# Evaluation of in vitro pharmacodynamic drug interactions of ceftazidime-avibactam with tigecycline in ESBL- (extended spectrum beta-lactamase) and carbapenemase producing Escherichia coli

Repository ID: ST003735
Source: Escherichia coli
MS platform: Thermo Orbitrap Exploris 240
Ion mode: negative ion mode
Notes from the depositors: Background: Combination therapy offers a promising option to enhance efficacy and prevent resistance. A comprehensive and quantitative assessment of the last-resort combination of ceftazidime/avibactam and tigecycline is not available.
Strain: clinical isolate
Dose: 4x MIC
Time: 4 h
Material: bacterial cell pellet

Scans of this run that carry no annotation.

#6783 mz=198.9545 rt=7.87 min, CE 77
198.9546[100%];
180.9447[30%];
118.9217[9%]

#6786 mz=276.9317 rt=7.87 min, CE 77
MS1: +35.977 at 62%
276.9322[40%];
258.9215[100%];
118.5105[22%];
101.5199[25%];
101.4520[20%];
68.9037[23%];
61.5511[23%]

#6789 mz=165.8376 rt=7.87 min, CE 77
165.8376[100%];
90.5685[4%];
78.8829[4%];
64.7318[4%];
46.4082[5%]

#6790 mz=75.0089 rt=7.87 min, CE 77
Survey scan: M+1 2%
75.0089[100%]

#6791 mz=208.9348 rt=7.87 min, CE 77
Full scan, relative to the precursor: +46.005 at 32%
64.0518[97%];
60.4976[95%];
54.9851[100%];
49.9355[83%];
49.6134[93%]

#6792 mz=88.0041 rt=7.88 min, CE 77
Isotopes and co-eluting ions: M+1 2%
88.0041[100%];
70.3336[81%];
59.7043[83%];
47.7438[88%]

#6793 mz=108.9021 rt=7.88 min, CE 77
108.9025[100%];
105.4230[59%];
90.5313[47%];
40.9032[50%];
40.3992[44%]

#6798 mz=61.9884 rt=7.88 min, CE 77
61.9885[100%];
45.9935[7%]

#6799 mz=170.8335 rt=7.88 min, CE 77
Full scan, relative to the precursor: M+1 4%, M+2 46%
170.8336[100%];
128.9006[11%];
104.0393[5%];
92.9867[5%];
46.0156[5%]

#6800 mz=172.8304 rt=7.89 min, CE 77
172.8309[100%];
154.9478[51%];
111.0818[34%];
76.9701[12%];
53.9392[4%]

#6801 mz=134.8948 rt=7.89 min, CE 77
134.8952[100%];
99.9261[12%];
92.0259[7%];
65.0144[3%]

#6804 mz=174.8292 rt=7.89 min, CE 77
174.8287[100%];
51.6240[12%];
50.0632[14%]

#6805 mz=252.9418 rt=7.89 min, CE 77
198.9551[100%];
100.7468[36%];
95.2235[36%];
85.2509[33%];
79.5943[40%]

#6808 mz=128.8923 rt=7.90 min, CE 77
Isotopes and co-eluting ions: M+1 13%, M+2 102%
128.8924[100%];
85.0299[2%]

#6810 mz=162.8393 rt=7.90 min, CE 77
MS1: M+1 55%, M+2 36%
116.8080[98%];
103.2078[86%];
85.9790[100%];
54.6813[96%]

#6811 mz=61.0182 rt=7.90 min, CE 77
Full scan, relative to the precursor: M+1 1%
61.0181[100%];
52.9059[1%]

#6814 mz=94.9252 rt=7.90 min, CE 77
94.9253[100%];
76.9707[8%]

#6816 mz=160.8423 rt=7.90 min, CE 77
160.8425[100%];
125.3504[2%];
100.8004[2%];
91.4613[2%];
80.2518[2%];
57.2852[2%];
54.8729[3%];
52.8206[2%];
40.4494[2%]

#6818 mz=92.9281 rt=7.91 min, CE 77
92.9281[100%]

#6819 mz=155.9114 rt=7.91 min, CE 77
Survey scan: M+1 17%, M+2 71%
155.9114[31%];
61.9885[100%];
45.9936[4%]

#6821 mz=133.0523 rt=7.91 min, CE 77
133.0522[100%];
94.5478[5%];
83.8371[6%];
79.3956[5%];
50.6894[5%];
45.6450[5%];
41.5672[5%]

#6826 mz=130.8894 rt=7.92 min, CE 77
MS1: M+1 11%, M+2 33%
130.8895[100%];
113.0241[1%];
87.0453[11%];
69.0344[1%];
59.0066[1%]

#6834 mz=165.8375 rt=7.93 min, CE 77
165.8376[100%];
70.7381[3%];
66.2719[2%];
63.1160[3%];
46.5455[3%]

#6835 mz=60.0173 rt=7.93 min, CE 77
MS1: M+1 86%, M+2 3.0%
60.0173[100%];
59.0139[1%]

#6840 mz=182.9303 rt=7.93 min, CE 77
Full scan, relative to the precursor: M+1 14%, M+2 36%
182.9303[20%];
77.0815[3%];
61.9885[100%];
45.9937[3%]

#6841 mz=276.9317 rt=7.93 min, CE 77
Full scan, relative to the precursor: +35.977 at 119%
276.9325[82%];
258.9224[100%];
240.9110[38%];
214.9150[23%]

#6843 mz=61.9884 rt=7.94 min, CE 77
61.9885[100%];
45.9935[7%]

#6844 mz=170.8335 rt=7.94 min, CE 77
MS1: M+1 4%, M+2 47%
170.8335[100%];
147.8302[3%];
128.9004[3%];
64.1574[3%];
51.7492[3%];
41.3341[3%]

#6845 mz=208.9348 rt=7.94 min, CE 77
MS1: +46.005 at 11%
196.8485[100%];
173.0735[94%];
172.0983[82%];
109.8698[77%];
82.9324[84%];
75.9419[77%];
69.0922[83%];
64.9103[92%];
46.9530[98%];
46.9131[81%]

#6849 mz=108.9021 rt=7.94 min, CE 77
108.9029[100%];
95.1462[42%];
81.8765[30%];
53.8153[26%];
47.7019[27%]

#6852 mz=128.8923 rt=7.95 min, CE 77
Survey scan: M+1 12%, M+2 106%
128.8924[100%];
85.0298[1%]

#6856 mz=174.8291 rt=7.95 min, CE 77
174.8284[100%];
131.5902[7%];
131.5608[6%];
83.6945[7%];
48.5349[6%];
41.3751[6%]

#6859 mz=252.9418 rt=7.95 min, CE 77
209.1540[45%];
198.9543[100%];
145.1725[29%]

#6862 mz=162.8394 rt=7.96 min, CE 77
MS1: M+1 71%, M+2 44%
162.8401[100%];
80.9938[1%];
41.4540[1%]

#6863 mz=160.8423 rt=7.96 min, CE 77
160.8425[100%];
72.5981[1%];
66.6278[1%];
61.9884[4%];
60.1168[1%];
59.5299[1%];
56.9807[1%];
55.6683[2%];
54.1275[1%]

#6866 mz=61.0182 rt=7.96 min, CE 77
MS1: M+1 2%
61.0181[100%]

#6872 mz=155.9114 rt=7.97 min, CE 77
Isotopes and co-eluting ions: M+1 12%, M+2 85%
155.9114[37%];
61.9885[100%];
45.9935[4%]

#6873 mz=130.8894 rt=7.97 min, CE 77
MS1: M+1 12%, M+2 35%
130.8895[100%];
122.1134[1%];
87.0454[5%];
69.0348[1%]

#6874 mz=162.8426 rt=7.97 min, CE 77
162.8401[100%];
64.1759[1%];
43.9619[1%];
42.3166[1%];
40.0119[1%]

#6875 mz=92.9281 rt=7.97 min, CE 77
93.0104[5%];
92.9282[100%]

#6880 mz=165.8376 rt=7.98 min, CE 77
165.8376[100%];
136.3792[1%];
52.8716[1%]

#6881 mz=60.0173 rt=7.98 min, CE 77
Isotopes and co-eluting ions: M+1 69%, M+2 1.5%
60.0173[100%]

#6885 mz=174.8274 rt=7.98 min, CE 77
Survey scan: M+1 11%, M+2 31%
174.8281[100%];
114.5787[4%];
71.7733[4%]

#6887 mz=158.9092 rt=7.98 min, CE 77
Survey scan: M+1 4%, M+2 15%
158.9096[34%];
128.0691[4%];
116.9294[11%];
115.0762[4%];
114.9205[9%];
99.9261[5%];
97.0662[5%];
61.9885[100%];
59.0142[6%];
56.0737[4%]

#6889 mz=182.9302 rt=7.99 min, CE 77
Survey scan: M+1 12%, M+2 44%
182.9304[31%];
61.9885[100%];
45.9936[3%]

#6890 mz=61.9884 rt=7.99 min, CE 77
61.9885[100%];
45.9936[8%]

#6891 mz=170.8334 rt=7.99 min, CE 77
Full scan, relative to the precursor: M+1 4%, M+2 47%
170.8336[100%];
111.9270[1%];
94.9257[1%];
93.9516[1%]

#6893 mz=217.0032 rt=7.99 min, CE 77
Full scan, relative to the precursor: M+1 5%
217.0019[7%];
196.2216[3%];
174.9928[20%];
59.0140[100%]

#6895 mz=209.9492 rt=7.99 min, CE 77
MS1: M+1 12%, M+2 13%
63.9927[3%];
61.9885[100%]

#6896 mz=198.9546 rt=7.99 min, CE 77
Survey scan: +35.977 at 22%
198.9553[100%];
180.9446[54%];
163.8404[72%];
78.1123[31%];
61.9883[62%]

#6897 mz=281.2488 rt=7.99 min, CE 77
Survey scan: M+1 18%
281.2490[100%];
248.1029[7%]

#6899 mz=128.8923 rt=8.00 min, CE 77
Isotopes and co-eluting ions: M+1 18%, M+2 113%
128.8924[100%];
123.1646[1%];
85.8880[1%]

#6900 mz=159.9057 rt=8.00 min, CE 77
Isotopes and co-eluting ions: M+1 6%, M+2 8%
159.9056[38%];
117.9283[2%];
61.9885[100%];
45.9936[3%]

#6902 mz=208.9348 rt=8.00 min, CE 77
171.1225[14%];
70.0400[13%];
61.9885[100%];
56.8906[13%]

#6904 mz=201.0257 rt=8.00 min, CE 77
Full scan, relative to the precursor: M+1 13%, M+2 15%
201.0265[5%];
157.0366[7%];
59.0139[100%]

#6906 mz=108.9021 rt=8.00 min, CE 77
108.9022[100%];
98.7750[14%];
77.0924[14%];
56.9444[12%]

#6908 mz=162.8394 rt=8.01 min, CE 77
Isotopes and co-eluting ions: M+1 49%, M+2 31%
162.8399[100%];
113.3627[1%]

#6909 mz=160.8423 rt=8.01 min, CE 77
160.8425[100%];
147.3815[2%];
61.9885[3%];
56.7632[2%];
51.7224[1%];
51.1968[1%];
47.8337[2%];
40.7954[1%]

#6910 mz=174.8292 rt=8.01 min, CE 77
174.8279[100%];
155.6629[3%];
99.8556[2%];
84.2815[2%];
67.0224[2%]

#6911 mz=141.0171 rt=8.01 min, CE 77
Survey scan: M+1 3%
59.0139[100%]

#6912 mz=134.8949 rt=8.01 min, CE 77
134.8949[100%];
99.9259[14%];
92.0256[3%];
76.0401[1%]

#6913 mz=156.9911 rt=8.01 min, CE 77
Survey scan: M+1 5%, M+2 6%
61.9885[17%];
59.0140[100%]

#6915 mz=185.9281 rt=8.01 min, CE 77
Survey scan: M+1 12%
185.9286[22%];
169.0606[7%];
125.0713[8%];
61.9885[100%]

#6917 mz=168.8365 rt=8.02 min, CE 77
168.8366[100%];
152.6409[2%];
136.4861[2%];
108.3277[2%];
68.3119[2%];
57.8300[2%]

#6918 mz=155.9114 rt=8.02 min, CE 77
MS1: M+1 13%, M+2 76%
155.9114[37%];
61.9885[100%];
45.9937[4%]

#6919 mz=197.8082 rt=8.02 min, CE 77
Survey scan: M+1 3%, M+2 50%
197.8083[51%];
162.8394[100%];
160.8424[36%];
61.9885[5%]

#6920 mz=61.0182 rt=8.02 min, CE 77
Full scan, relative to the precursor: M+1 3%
61.0182[100%]

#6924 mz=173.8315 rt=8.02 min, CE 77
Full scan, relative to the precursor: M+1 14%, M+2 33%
173.8316[100%];
116.0980[28%];
115.0464[28%];
85.6415[26%];
49.3834[31%]

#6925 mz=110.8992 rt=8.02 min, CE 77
110.8994[100%];
81.2676[22%];
57.6377[26%];
56.2557[21%];
55.5983[26%];
54.2090[24%];
52.3336[23%];
41.9987[95%]

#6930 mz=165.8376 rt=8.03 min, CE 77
159.7946[60%];
154.8484[100%];
118.4121[74%];
99.0629[65%];
86.7594[63%];
68.5497[60%];
63.5699[57%];
49.0280[67%];
48.1186[64%]

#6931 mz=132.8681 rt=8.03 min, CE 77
132.8682[100%];
59.0140[20%];
55.0678[4%];
48.9068[4%];
45.9837[4%];
44.0365[4%]

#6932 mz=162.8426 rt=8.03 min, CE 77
100.4647[25%];
94.0094[28%];
68.2974[29%];
62.2053[34%];
61.9886[100%];
55.6245[29%]

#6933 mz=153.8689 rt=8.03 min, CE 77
96.2757[7%];
47.9995[100%];
46.7860[8%]

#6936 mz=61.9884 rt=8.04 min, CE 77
61.9885[100%];
45.9935[7%]

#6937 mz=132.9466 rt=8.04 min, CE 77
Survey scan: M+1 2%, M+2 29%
96.1292[17%];
94.0115[14%];
84.0308[16%];
59.0138[100%];
49.0104[20%]

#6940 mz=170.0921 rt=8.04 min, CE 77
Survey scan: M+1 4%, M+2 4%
170.0919[74%];
153.0660[100%];
117.8822[13%];
89.0023[15%];
72.0094[45%]

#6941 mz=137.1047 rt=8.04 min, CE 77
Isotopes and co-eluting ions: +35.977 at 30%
137.1048[100%];
93.0349[10%];
58.9138[4%]

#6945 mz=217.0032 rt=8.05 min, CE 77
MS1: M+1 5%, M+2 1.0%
217.0020[12%];
183.2372[2%];
174.9928[34%];
132.9817[2%];
59.0139[100%]

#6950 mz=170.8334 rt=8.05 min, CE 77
166.2204[80%];
141.3776[100%];
82.8392[78%];
66.0904[77%];
62.1791[81%];
40.8767[89%]

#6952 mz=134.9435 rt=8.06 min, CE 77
92.0258[57%];
59.0139[100%]

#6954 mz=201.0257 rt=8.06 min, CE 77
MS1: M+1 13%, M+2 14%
201.0256[8%];
157.0359[7%];
59.0139[100%]

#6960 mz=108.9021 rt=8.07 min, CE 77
108.9025[100%];
73.1823[25%];
59.5429[25%];
42.0632[29%];
41.5692[29%]

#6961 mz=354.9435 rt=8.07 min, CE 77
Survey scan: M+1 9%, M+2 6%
158.9893[6%];
156.9917[7%];
130.1592[4%];
59.0139[100%]

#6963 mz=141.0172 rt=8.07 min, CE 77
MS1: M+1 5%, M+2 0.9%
59.0139[100%]

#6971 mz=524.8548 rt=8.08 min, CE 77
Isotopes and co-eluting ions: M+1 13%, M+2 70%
491.9171[17%];
156.9906[27%];
137.9579[15%];
132.9463[100%];
59.0141[44%]

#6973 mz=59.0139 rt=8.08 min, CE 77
59.0140[100%]

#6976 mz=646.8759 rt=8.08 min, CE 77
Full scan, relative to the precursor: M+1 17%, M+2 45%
639.5251[4%];
427.7375[3%];
203.2513[4%];
156.9912[100%]

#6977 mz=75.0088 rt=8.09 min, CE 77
75.0089[100%]

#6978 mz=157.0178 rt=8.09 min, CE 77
59.0139[100%]

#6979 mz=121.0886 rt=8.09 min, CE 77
121.0888[100%];
117.8746[6%];
74.0267[7%]

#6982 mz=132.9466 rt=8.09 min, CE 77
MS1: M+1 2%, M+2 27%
109.0252[6%];
59.0140[100%];
42.9815[6%]

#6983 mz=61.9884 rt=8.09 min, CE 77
61.9885[100%];
45.9935[9%];
45.9468[1%];
42.9582[1%]

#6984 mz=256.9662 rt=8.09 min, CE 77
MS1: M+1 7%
78.5349[4%];
61.0185[6%];
59.0139[100%]

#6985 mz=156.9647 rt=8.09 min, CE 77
59.0139[100%]

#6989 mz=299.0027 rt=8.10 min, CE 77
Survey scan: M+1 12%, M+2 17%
204.1626[18%];
201.0263[56%];
178.8905[17%];
59.0140[100%]

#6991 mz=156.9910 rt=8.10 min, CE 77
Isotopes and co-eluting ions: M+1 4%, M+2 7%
59.0139[100%]

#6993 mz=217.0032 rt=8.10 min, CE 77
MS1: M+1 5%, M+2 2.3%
217.0040[8%];
174.9928[36%];
116.8747[2%];
76.0421[2%];
59.0139[100%]

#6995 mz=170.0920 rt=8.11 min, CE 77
170.0922[59%];
153.0663[100%];
126.9922[20%];
72.0093[36%]

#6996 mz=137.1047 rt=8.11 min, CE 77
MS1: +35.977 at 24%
137.1049[100%];
128.1413[7%];
62.3987[5%];
46.8315[6%];
42.9433[5%]

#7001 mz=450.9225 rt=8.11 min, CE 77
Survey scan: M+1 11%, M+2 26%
156.9911[47%];
59.0139[100%]
